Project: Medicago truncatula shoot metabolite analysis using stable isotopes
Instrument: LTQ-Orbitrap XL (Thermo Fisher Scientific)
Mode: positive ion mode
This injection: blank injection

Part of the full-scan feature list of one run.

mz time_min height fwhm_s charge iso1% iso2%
671.547 47.30 1.6e4 13 - - -
411.218 47.30 1.2e4 31 - - -
801.533 47.33 1.5e4 48 - - -
748.512 47.37 2.8e4 295 - - -
272.259 47.37 1.9e4 29 - - -
722.498 47.37 1.9e4 38 - - -
211.097 47.37 1.8e4 19 - - -
707.488 47.37 1.8e4 132 - - -
920.689 47.37 1.7e4 15 - - -
659.326 47.37 1.7e4 11 - - -
182.985 47.37 1.6e4 17 - - -
235.181 47.37 1.6e4 23 - - -
269.248 47.37 1.6e4 10 - - -
808.584 47.37 1.6e4 26 - - -
669.347 47.37 1.5e4 13 - - -
661.342 47.37 1.5e4 27 - - -
500.256 47.37 1.4e4 22 - - -
337.274 47.37 1.3e4 14 - - -
770.571 47.40 2.7e4 437 - - -
396.223 47.40 1.7e4 30 - - -
566.318 47.40 1.5e4 33 - - -
472.224 47.40 1.4e4 40 - - -
352.197 47.43 1.7e4 130 - - -
318.191 47.43 1.5e4 13 - - -
691.475 47.47 1.5e4 93 - - -
575.268 47.47 1.4e4 36 - - -
464.250 47.47 1.4e4 16 - - -
451.231 47.47 1.2e4 21 - - -
205.086 47.50 3.7e4 16 - - -
704.460 47.50 2.3e4 304 - - -
713.495 47.50 1.4e4 8 - - -
413.267 47.50 1.3e4 16 - - -
327.154 47.53 2.7e4 10 - - -
364.197 47.53 1.5e4 28 - - -
705.368 47.53 1.3e4 18 - - -
595.361 47.53 1.2e4 12 - - -
172.116 47.57 3.2e4 14 - - -
528.303 47.57 1.8e4 14 - - -
702.215 47.57 1.5e4 24 - - -
590.354 47.57 1.4e4 47 - - -
367.209 47.57 1.4e4 14 - - -
762.529 47.57 1.4e4 20 - - -
327.142 47.57 1.3e4 14 - - -
739.508 47.60 2.2e4 28 - - -
611.305 47.60 1.9e4 20 - - -
876.663 47.60 1.7e4 16 - - -
426.234 47.60 1.7e4 35 - - -
441.225 47.60 1.6e4 12 - - -
670.536 47.60 1.6e4 20 - - -
516.250 47.60 1.5e4 18 - - -
789.548 47.63 1.8e4 43 - - -
506.297 47.63 1.6e4 32 - - -
348.202 47.63 1.4e4 14 - - -
524.307 47.66 1.6e4 54 - - -
319.225 47.70 1.8e4 28 - - -
337.163 47.70 1.7e4 26 - - -
309.131 47.73 2.0e4 55 - - -
517.226 47.73 1.9e4 45 - - -
406.244 47.73 1.6e4 24 - - -
522.292 47.73 1.5e4 50 - - -
583.612 47.73 1.5e4 22 - - -
325.256 47.73 1.4e4 12 - - -
599.305 47.73 1.4e4 26 - - -
525.232 47.77 1.6e4 30 - - -
713.495 47.77 1.4e4 18 - - -
676.456 47.77 1.3e4 18 - - -
165.114 47.80 2.4e4 302 - - -
432.248 47.80 2.3e4 299 - - -
722.508 47.80 2.0e4 14 - - -
709.481 47.80 2.0e4 135 - - -
737.497 47.80 1.9e4 114 - - -
628.196 47.80 1.8e4 16 - - -
832.637 47.80 1.8e4 16 - - -
666.605 47.80 1.7e4 16 - - -
730.494 47.80 1.6e4 14 - - -
804.576 47.80 1.6e4 30 - - -
779.540 47.80 1.5e4 18 - - -
634.381 47.80 1.4e4 24 - - -
782.550 47.83 2.6e4 30 - - -
485.200 47.83 1.8e4 26 - - -
712.543 47.83 1.7e4 26 - - -
865.530 47.83 1.6e4 22 - - -
1156.818 47.83 1.4e4 20 - - -
601.227 47.86 3.5e4 12 - - -
761.579 47.86 3.3e4 12 - - -
434.239 47.86 1.6e4 56 - - -
463.234 47.86 1.6e4 36 - - -
752.509 47.86 1.6e4 32 - - -
484.401 47.86 1.5e4 18 - - -
719.534 47.86 1.5e4 24 - - -
653.537 47.90 2.7e4 336 - - -
650.404 47.90 1.4e4 34 - - -
448.255 47.93 2.0e4 224 - - -
422.239 47.93 1.7e4 114 - - -
540.302 47.93 1.7e4 18 - - -
426.234 47.93 1.4e4 12 - - -
678.480 47.96 3.3e4 22 - - -
588.336 47.96 1.4e4 12 - - -
523.289 47.96 1.3e4 12 - - -
605.316 47.96 1.2e4 12 - - -
810.602 47.99 1.6e4 40 - - -
621.310 47.99 1.6e4 52 - - -
731.543 48.03 1.8e4 77 - - -
665.336 48.03 1.4e4 30 - - -
615.497 48.03 1.3e4 22 - - -
473.200 48.06 1.8e4 10 - - -
771.264 48.10 1.9e4 8 - - -
404.265 48.10 1.5e4 22 - - -
758.468 48.10 1.5e4 16 - - -
295.152 48.10 1.5e4 12 - - -
657.310 48.13 1.4e4 24 - - -
788.607 48.16 3.2e4 60 - - -
432.260 48.16 2.0e4 45 - - -
580.370 48.16 1.9e4 28 - - -
551.335 48.16 1.7e4 24 - - -
695.545 48.16 1.5e4 20 - - -
816.650 48.20 2.1e4 114 - - -
187.127 48.20 2.1e4 58 - - -
272.151 48.20 2.1e4 272 - - -
713.476 48.20 2.0e4 18 - - -
516.251 48.20 1.8e4 65 - - -
754.539 48.20 1.6e4 54 - - -
722.497 48.20 1.6e4 16 - - -
413.215 48.20 1.5e4 18 - - -
1072.862 48.20 1.5e4 14 - - -
418.244 48.20 1.5e4 26 - - -
200.385 48.23 2.6e4 76 - - -
853.765 48.23 2.4e4 91 - - -
395.223 48.23 1.9e4 80 - - -
729.471 48.23 1.8e4 63 - - -
343.173 48.23 1.8e4 60 - - -
611.305 48.23 1.7e4 33 - - -
1147.820 48.23 1.4e4 40 - - -
567.278 48.23 1.4e4 14 - - -
537.268 48.23 1.3e4 14 - - -
629.382 48.26 2.4e4 258 - - -
525.268 48.26 2.4e4 95 - - -
107.967 48.26 2.1e4 108 - - -
737.498 48.26 1.8e4 31 - - -
615.300 48.26 1.7e4 48 - - -
467.263 48.26 1.6e4 40 - - -
691.475 48.26 1.6e4 24 - - -
477.247 48.30 2.2e4 26 - - -
619.398 48.30 2.0e4 110 - - -
497.273 48.30 1.7e4 93 - - -
443.208 48.30 1.6e4 57 - - -
579.264 48.30 1.6e4 18 - - -
620.365 48.30 1.6e4 16 - - -
311.147 48.30 1.2e4 12 - - -
525.231 48.33 1.6e4 16 - - -
188.609 48.33 1.5e4 113 - - -
454.281 48.37 4.0e4 37 - - -
415.249 48.37 3.6e4 496 - - -
699.488 48.37 3.5e4 10 - - -
744.584 48.37 2.3e4 24 - - -
551.356 48.37 2.0e4 12 - - -
464.359 48.37 1.9e4 136 - - -
789.549 48.37 1.8e4 37 - - -
373.241 48.37 1.6e4 43 - - -
768.488 48.37 1.6e4 28 - - -
441.246 48.37 1.6e4 26 - - -
711.497 48.37 1.6e4 16 - - -
125.107 48.37 1.5e4 16 - - -
773.523 48.37 1.5e4 18 - - -
211.097 48.37 1.4e4 20 - - -
815.637 48.37 1.3e4 28 - - -
778.537 48.40 3.1e4 154 - - -
396.223 48.40 1.8e4 28 - - -
588.336 48.40 1.5e4 21 - - -
465.247 48.40 1.5e4 28 - - -
659.326 48.43 2.2e4 95 - - -
200.390 48.43 2.0e4 18 - - -
418.244 48.43 2.0e4 12 - - -
540.302 48.43 1.9e4 28 - - -
703.352 48.43 1.8e4 48 - - -
820.548 48.43 1.7e4 37 - - -
615.497 48.43 1.5e4 22 - - -
395.204 48.43 1.3e4 18 - - -
576.911 48.47 2.1e4 22 - - -
365.194 48.47 1.9e4 14 - - -
575.268 48.47 1.7e4 31 - - -
485.200 48.47 1.6e4 24 - - -
796.548 48.50 1.8e4 83 - - -
506.297 48.50 1.8e4 18 - - -
722.499 48.50 1.6e4 29 - - -
502.375 48.54 3.4e4 28 - - -
541.299 48.54 2.2e4 233 - - -
524.307 48.54 1.8e4 99 - - -
689.497 48.54 1.8e4 57 - - -
808.585 48.54 1.7e4 31 - - -
174.128 48.54 1.7e4 22 - - -
442.214 48.54 1.6e4 33 - - -
188.602 48.54 1.3e4 12 - - -
470.260 48.57 2.1e4 25 - - -
325.163 48.57 1.7e4 20 - - -
509.237 48.64 2.0e4 59 - - -
472.224 48.64 1.9e4 88 - - -
675.321 48.64 1.8e4 25 - - -
599.305 48.64 1.6e4 16 - - -
754.539 48.64 1.6e4 16 - - -
